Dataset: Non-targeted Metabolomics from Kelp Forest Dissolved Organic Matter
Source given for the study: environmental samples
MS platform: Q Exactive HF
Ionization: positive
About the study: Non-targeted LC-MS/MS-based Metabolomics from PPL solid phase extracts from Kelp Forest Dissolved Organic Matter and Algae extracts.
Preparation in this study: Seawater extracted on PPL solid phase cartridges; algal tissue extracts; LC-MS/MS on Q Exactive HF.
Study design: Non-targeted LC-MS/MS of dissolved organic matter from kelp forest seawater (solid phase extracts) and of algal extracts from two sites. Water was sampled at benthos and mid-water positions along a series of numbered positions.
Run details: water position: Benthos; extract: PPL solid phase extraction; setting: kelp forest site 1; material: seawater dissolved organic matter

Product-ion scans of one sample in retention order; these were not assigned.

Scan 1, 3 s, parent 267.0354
strong (>30%): 73.0474 91.0579 229.0015
medium (5-30%): 252.9836 265.0196 267.0352 227.0222 251.0031 225.0432 247.0122

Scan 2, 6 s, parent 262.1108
strong (>30%): 239.0949 91.0579 73.0474
medium (5-30%): 221.0848 239.0673
weak (<5%): 158.0977 194.2079 56.9285

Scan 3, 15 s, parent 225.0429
strong (>30%): 225.0426
weak (<5%): 211.0088 93.0545 207.0321 73.0474 209.0117 91.0577 222.9123 75.0442 209.0309

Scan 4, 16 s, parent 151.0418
strong (>30%): 95.0861 123.0805 151.0412 105.0703 81.0705 100.9362 109.0654 95.0496 123.0442 93.0547

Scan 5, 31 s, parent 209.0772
strong (>30%): 186.0612 158.0663 176.0768
medium (5-30%): 204.0719 162.9934 168.0504 209.0776 140.0558
weak (<5%): 180.9595 149.0960

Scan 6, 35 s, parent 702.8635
strong (>30%): 226.9516 90.9771 158.9641
medium (5-30%): 362.9274 217.9499
weak (<5%): 294.9391 612.1862 205.0797 54.0351 177.0337

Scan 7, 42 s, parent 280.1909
strong (>30%): 280.1905
weak (<5%): 248.0909 138.1279 236.1637

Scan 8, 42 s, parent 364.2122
strong (>30%): 364.2164
medium (5-30%): 74.0970 178.9094 318.2060 111.0441

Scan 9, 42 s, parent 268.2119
strong (>30%): 74.0970
medium (5-30%): 57.0705 250.1812
weak (<5%): 157.1742 250.1461

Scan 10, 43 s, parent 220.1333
strong (>30%): 220.1331
weak (<5%): 55.9427

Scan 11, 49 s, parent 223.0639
strong (>30%): 163.0754 205.0981 107.0859 135.0808 208.9917 130.9820 59.0499 205.1333 192.9639 163.1119

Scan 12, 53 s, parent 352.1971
strong (>30%): 352.2010
medium (5-30%): 85.0287 74.0968 218.8965 100.1121 144.1014 87.0445 117.0548 58.0659
weak (<5%): 302.1586

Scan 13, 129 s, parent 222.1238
strong (>30%): 204.1019 222.1226 180.1018
medium (5-30%): 176.1068 149.0837 178.0854 204.0684 165.0784 176.0698 206.0922

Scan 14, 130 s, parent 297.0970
strong (>30%): 279.1336 233.0796 159.0808 110.0605 147.0808 261.1210 280.1190 279.0971 177.0914 205.0855

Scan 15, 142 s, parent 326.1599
strong (>30%): 74.0970 266.1386 326.1586 88.0398 308.1127 220.1328 95.0860 161.0964
medium (5-30%): 80.0498 202.1231

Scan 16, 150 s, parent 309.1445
strong (>30%): 309.1430 291.1333 291.0953
medium (5-30%): 217.0846 138.0916 189.0904 175.0744 203.0688 124.0756 161.0962

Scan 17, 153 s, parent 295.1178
strong (>30%): 277.1162 189.0901 231.0992 202.1439 161.0957 263.1389 249.1182 175.0751 147.0807 203.1067

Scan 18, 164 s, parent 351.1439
strong (>30%): 333.1414 319.1288 305.1058 173.0963 333.1008 74.0970 189.0904 259.0975 164.0706 215.1062

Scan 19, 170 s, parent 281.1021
strong (>30%): 175.0749 161.0959 119.0854 189.0912 217.0845 235.0942 147.0804 148.0761 145.1012 105.0702

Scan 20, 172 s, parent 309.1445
strong (>30%): 309.1431 263.1392 291.0968 291.1706 291.1310 189.0906 203.1044 217.0843 273.0851 173.0961

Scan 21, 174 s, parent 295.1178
strong (>30%): 161.0961 176.0568 189.0909 203.1056 147.0805 277.1149 231.0998 120.0445 175.0757 84.0813

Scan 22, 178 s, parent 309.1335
strong (>30%): 291.1325 217.0844 175.0751 161.0964 203.1060 189.0902 145.1011 173.0961 86.0968 147.0812

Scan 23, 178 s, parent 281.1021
strong (>30%): 175.0753 189.0910 217.0853 161.0960 147.0809 235.0936 119.0857 105.0704 173.0966 193.0847

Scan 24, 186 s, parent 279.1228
strong (>30%): 173.0965 233.1192 187.1117 145.1010 159.0804 215.1058 261.1175 187.0750 233.0780 161.0964

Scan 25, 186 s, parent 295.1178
strong (>30%): 124.0758 189.0906 203.1063 249.1586 277.1131 175.0757 231.1026 277.1524 161.0960 84.0814

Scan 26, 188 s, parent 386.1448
strong (>30%): 74.0970
medium (5-30%): 57.0706
weak (<5%): 305.1003 287.1274 101.0600 351.1071 323.1117 235.0967 231.1009 109.0642

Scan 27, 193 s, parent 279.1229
strong (>30%): 173.0964 233.1182 215.1068 159.0808 261.1165 145.1012 187.1117 191.1060 72.0814 119.0859

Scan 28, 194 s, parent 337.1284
strong (>30%): 273.1181 291.1281 319.1231 245.1154 203.1060 231.1009 227.1062 189.0904 173.0961 185.0961

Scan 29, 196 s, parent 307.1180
strong (>30%): 140.0707 201.0907 173.0957 289.1126 261.1145 145.1012 159.0805 243.1026 215.1056 131.0861

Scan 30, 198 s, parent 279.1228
strong (>30%): 173.0961 233.1144 187.1119 215.1058 191.1056 145.1014 261.1192 159.0807 161.0960 191.0687

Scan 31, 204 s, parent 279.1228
strong (>30%): 173.0960 233.1184 187.1117 191.1064 159.0806 219.0986 261.1183 261.0903 215.1059 131.0854

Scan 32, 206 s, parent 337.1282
strong (>30%): 337.1321 319.1220 273.1126 291.1248 227.1067 203.1062 245.1172 231.1004 173.0957 185.0961

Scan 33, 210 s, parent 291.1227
strong (>30%): 245.1201 185.0960 157.1013 246.1123 199.1117 231.0996 203.1057 273.1157 143.0855 145.1011

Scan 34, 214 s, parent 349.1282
strong (>30%): 349.1322 243.1016 303.1243 257.1176 229.1210 173.0964 215.1071 285.1126 201.0915 229.0846

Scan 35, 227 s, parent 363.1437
strong (>30%): 363.1479 257.1185 299.1287 271.1334 345.1410 229.1226 317.1395 215.1057 211.1121 173.0965

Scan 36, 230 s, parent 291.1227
strong (>30%): 245.1180 203.1053 157.1009 199.1117 273.1169 185.0963 231.1036 217.1208 145.1007 143.0852

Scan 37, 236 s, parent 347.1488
strong (>30%): 241.1213 227.1063 301.1450 74.0970 199.1119 283.1336 255.1381 213.0913 255.1049 173.0962

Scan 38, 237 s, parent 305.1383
strong (>30%): 199.1114 171.1168 259.1337 185.0960 157.1014 245.1186 213.0910 287.1307 145.1010 213.1261

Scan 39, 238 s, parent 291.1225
strong (>30%): 245.1189 203.1065 185.0967 199.1117 157.1015 217.1214 273.1168 171.1171 227.1063 161.0959

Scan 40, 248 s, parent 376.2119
strong (>30%): 376.2096 206.1176
medium (5-30%): 74.0970 358.2032 107.0859 332.2224 153.0909 93.0704
weak (<5%): 125.0963 164.1065

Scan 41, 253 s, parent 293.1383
strong (>30%): 187.1119 173.0964 145.1014 275.1303 247.1320 229.1224 159.0806 159.1169 201.0905 215.1063

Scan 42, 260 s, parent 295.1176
strong (>30%): 189.0907 203.1072 231.1012 161.0961 175.0756 217.0849 249.1113 147.0807 295.1148 175.1121

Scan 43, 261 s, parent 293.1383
strong (>30%): 293.1418 187.1118 173.0963 159.0807 188.1073 159.1170 247.1332 229.1230 145.1010 215.1064

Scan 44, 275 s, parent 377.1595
strong (>30%): 74.0971 331.1573 313.1443 211.1121 253.1222 271.1327 359.1517 225.1277 199.1109 157.1009

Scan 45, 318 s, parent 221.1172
strong (>30%): 221.1161 161.0962 137.0963 133.1014 121.0650 175.1117 203.1063 179.1066 119.0857 163.0753

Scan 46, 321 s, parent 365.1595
strong (>30%): 365.1581 301.1433
medium (5-30%): 319.1540 199.1120 259.1325 347.1469 241.1224 213.1265 287.1281 185.0962

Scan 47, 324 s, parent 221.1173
strong (>30%): 221.1159 161.0962 133.1012 175.1119 119.0858 105.0703 147.0805 161.0596 203.1065 147.1168

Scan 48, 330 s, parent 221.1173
strong (>30%): 221.1161 161.0962 175.1118 133.1013 119.0858 147.1168 105.0702
medium (5-30%): 147.0807 203.1061 161.0596

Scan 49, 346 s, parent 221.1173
strong (>30%): 221.1151 161.0961 133.1013 175.1117 119.0857 105.0702 147.1170 161.0597 147.0805 203.1062

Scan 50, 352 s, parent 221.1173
strong (>30%): 161.0961 221.1150 133.1012 175.1118 203.1065 119.0857 147.0804 105.0702
medium (5-30%): 147.1167 165.0548

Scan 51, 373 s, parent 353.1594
strong (>30%): 353.1577
medium (5-30%): 229.1230 217.8132 275.1274 173.0967 201.0915 145.1019 215.1068 152.0448 187.1117

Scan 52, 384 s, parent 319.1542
strong (>30%): 319.1526 227.1431 157.1010 185.1323 273.1487 213.1269 171.1167 143.0856 259.1329 93.0703

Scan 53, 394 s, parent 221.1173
strong (>30%): 161.0962 221.1155 133.1013 119.0859 175.1118 147.1171 105.0703 161.0600 147.0804 161.1325

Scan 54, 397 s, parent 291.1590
strong (>30%): 291.1577 171.1169 157.1013 231.1009 217.1228 231.1378 245.1539 203.1066 189.0909 159.1170

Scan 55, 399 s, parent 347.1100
strong (>30%): 347.1082
medium (5-30%): 283.1682 209.0421 199.1111 329.1742 301.1789 241.1218 157.1011 255.1374 171.1171

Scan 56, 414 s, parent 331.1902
strong (>30%): 331.1891 313.1797 225.1270 183.1169 107.0857 285.1836 271.1323
medium (5-30%): 157.1007 197.1325 173.0960

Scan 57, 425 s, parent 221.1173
strong (>30%): 161.0961 221.1161 69.0341 133.1013 119.0857 175.1118 161.0599 105.0702 179.1069 147.1170

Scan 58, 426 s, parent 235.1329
strong (>30%): 175.1118 235.1316 161.0966 175.0756 119.0857 189.1277 133.1014 147.1170 105.0702 217.1225

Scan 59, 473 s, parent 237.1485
strong (>30%): 111.0808 237.1468 177.1277 135.0806 107.0858
medium (5-30%): 159.1169 219.1388 177.0906 121.1016 191.1426

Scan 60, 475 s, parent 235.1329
strong (>30%): 175.1118 235.1318 175.1482 133.1013 119.0860 161.0962 105.0705 147.1170 203.1069 175.0752

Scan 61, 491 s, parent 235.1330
strong (>30%): 175.1117 133.1011 235.1313 147.1169 119.0860 161.0963 105.0703 157.1009 175.1478 217.1219

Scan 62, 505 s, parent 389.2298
strong (>30%): 74.0969 119.0857 133.1013 199.1107 109.0654 135.0802 93.0703 173.0966 107.0858 225.1275

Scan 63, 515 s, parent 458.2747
strong (>30%): 74.0970
medium (5-30%): 57.0706
weak (<5%): 81.0704

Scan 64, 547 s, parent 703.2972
strong (>30%): 267.1127
medium (5-30%): 254.1046 212.1074 339.0972 239.1178 299.1386 285.1234 413.1340 284.1155 74.0970

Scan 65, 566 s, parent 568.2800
strong (>30%): 74.0970
medium (5-30%): 495.1893 57.0705 439.1277 83.0498 181.0260 369.1825 313.1209
weak (<5%): 127.0155 221.7592

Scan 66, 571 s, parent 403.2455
strong (>30%): 74.0969 135.0802 81.0705 95.0858 133.1011 157.1008 107.0856 371.1825 119.0857 149.0962

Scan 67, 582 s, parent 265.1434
strong (>30%): 195.0654 265.1421
medium (5-30%): 205.1222 223.1311 191.1066 213.0757 101.0602 127.0753 229.1590 233.1175

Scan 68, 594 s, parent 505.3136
strong (>30%): 505.3190
medium (5-30%): 74.0969 303.3390 81.0704 119.0851 446.2715 107.0855 303.3021 105.0701 83.9692

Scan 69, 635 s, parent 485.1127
strong (>30%): 485.1132 74.0971 217.0262
medium (5-30%): 69.0706 303.3179 107.0857 80.8704 459.3977 125.1368 52.0210

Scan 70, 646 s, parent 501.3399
strong (>30%): 501.3339 74.0970
medium (5-30%): 303.3308 133.1002 75.1000
weak (<5%): 479.7074 51.9098

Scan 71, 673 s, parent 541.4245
strong (>30%): 74.0970
medium (5-30%): 75.1002 57.0706
weak (<5%): 131.0642 89.0602 224.8615 322.6614 237.9347

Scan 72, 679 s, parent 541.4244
strong (>30%): 74.0970
medium (5-30%): 89.0601 303.3354 57.0705

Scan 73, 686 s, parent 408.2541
strong (>30%): 296.2004 57.0706 74.0970
medium (5-30%): 303.3309 335.1652
weak (<5%): 224.1065

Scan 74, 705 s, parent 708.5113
strong (>30%): 495.2656 439.2044 551.3292 383.1410 607.3934
medium (5-30%): 74.0970 327.0786 57.0707 495.1821
weak (<5%): 117.8514

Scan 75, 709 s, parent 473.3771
strong (>30%): 74.0970
medium (5-30%): 57.0706 303.3336
weak (<5%): 457.1164 458.1228 148.1549 62.9320 231.7992 331.1874 91.0264

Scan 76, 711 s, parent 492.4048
strong (>30%): 74.0971
medium (5-30%): 385.1771 303.3091 57.0707

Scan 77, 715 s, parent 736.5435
strong (>30%): 74.0970
medium (5-30%): 57.0706 495.2660 439.2038 218.0740 383.1408 551.3245
weak (<5%): 218.0984 303.3229 184.8224

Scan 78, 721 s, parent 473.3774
strong (>30%): 74.0971
medium (5-30%): 303.3315 57.0705
weak (<5%): 216.9236

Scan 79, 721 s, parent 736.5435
strong (>30%): 74.0971
medium (5-30%): 357.1469 57.0705 495.2658 551.3220
weak (<5%): 439.2054 607.3916 53.9531

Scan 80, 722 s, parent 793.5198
strong (>30%): 335.1652
medium (5-30%): 74.0970 376.1889 57.0705

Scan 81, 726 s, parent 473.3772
strong (>30%): 74.0971
medium (5-30%): 57.0706 303.3155
weak (<5%): 345.9361

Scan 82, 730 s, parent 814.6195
strong (>30%): 814.6212
medium (5-30%): 74.0969 57.0704 104.1071 72.0814 81.0706 91.0541 143.8254 747.2156 79.0551

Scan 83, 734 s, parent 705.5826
strong (>30%): 705.5842
medium (5-30%): 357.1461 371.1614 221.2541 221.2760 74.0969 153.9731 236.8993 69.0063 188.0561

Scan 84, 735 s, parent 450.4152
strong (>30%): 74.0970
medium (5-30%): 303.3299 221.2127 53.9705

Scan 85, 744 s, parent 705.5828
strong (>30%): 705.5838
medium (5-30%): 218.0455 371.1613 357.1472 303.3318 236.1502
weak (<5%): 322.2077 64.0649 64.9217

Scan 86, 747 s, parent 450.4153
strong (>30%): 74.0970 216.8422
medium (5-30%): 370.3014 216.8680 303.3180 303.3541 83.0818 399.9091 434.3126 132.9014

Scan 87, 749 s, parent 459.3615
strong (>30%): 74.0970
medium (5-30%): 218.0103 57.0705 250.9680 129.9874 296.9196
weak (<5%): 51.9840

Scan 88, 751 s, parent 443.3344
strong (>30%): 443.3358
medium (5-30%): 185.0301
weak (<5%): 303.3306 361.9158 131.0606

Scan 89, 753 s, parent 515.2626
strong (>30%): 515.2631
medium (5-30%): 142.9383
weak (<5%): 263.2568 487.2492 303.3322 395.3152 411.8069 106.9505

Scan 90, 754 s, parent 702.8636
strong (>30%): 226.9514 90.9772 158.9642
medium (5-30%): 74.0971 473.3159
weak (<5%): 76.9735

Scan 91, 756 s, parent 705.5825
strong (>30%): 705.5828
medium (5-30%): 357.1451 371.1612 74.0969 129.9881 298.0994
weak (<5%): 97.9819

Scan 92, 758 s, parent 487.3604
strong (>30%): 487.3608
medium (5-30%): 74.0969 303.3348
weak (<5%): 262.1205 79.0942

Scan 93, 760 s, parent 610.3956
strong (>30%): 457.3502
medium (5-30%): 219.8283 74.0969 282.2779 283.2635 303.3257 178.8858 51.9120

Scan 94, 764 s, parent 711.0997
strong (>30%): 371.1628
medium (5-30%): 439.1501 216.8132 90.9769 412.1903
weak (<5%): 303.3239 371.2167 158.9642 82.9401 273.0692

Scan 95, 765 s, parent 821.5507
strong (>30%): 349.1808 74.0970
medium (5-30%): 390.2073 703.4197 662.2271 97.9230 83.0977

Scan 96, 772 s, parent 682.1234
strong (>30%): 371.1625
medium (5-30%): 129.9875 74.0969 303.3283 90.9774 478.1633 412.1884
weak (<5%): 112.1349 62.9825 166.8408

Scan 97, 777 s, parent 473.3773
strong (>30%): 74.0971
medium (5-30%): 57.0707
weak (<5%): 303.3189

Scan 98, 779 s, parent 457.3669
strong (>30%): 74.0970
medium (5-30%): 262.9935 126.9105 64.0450

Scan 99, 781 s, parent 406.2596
strong (>30%): 74.0971 253.2134
medium (5-30%): 217.8813 217.8559 57.0706 303.3252 138.0622

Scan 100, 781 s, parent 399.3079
strong (>30%): 399.3098
medium (5-30%): 142.9387
weak (<5%): 394.7736 380.8795 346.7201
